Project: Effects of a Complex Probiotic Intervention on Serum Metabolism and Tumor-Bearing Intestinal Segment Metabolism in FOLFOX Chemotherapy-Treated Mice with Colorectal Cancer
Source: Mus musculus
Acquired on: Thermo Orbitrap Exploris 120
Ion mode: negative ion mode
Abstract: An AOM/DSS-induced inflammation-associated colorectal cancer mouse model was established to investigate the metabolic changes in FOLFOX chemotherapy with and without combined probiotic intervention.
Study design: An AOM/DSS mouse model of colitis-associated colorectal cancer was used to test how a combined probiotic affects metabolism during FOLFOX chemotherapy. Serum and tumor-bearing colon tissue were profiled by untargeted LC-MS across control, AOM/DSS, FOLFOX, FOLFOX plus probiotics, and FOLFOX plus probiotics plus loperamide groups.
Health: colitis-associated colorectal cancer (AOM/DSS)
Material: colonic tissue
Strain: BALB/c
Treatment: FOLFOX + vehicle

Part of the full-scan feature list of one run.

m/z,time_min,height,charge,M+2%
971.594,0.74,1.7e5,-,-
94.029,0.74,1.7e5,-,-
209.988,0.74,1.6e5,-,-
674.313,0.75,1.7e6,-,-
261.052,0.75,8.5e5,-,-
688.297,0.75,7.7e5,1,-
699.296,0.75,7.1e5,-,-
320.097,0.75,4.3e5,-,-
249.062,0.75,3.8e5,-,-
363.066,0.75,3.5e5,-,-
932.589,0.75,3.1e5,-,-
135.044,0.75,2.9e5,-,-
434.201,0.75,2.5e5,-,-
472.290,0.75,2.2e5,-,-
697.281,0.75,2.1e5,-,-
303.071,0.75,2.1e5,-,-
251.040,0.75,2.0e5,-,-
703.192,0.75,1.5e5,-,-
250.056,0.76,9.9e5,-,-
351.092,0.76,8.9e5,2,-
657.287,0.76,4.2e5,-,-
128.035,0.76,3.4e5,-,-
486.279,0.76,2.5e5,-,-
594.269,0.76,2.3e5,-,-
377.195,0.76,2.3e5,-,-
314.017,0.76,2.1e5,-,-
379.013,0.76,1.9e5,-,-
161.045,0.76,1.8e5,-,-
447.105,0.76,1.7e5,-,-
673.281,0.77,1.3e6,1,-
88.004,0.77,1.2e6,-,-
118.014,0.77,1.1e6,-,-
144.001,0.77,4.1e5,-,-
112.003,0.77,4.0e5,-,-
997.581,0.77,3.7e5,1,-
702.315,0.77,2.9e5,-,-
596.264,0.77,2.8e5,-,-
82.954,0.77,2.7e5,-,-
260.040,0.77,2.6e5,-,-
288.928,0.77,2.3e5,-,-
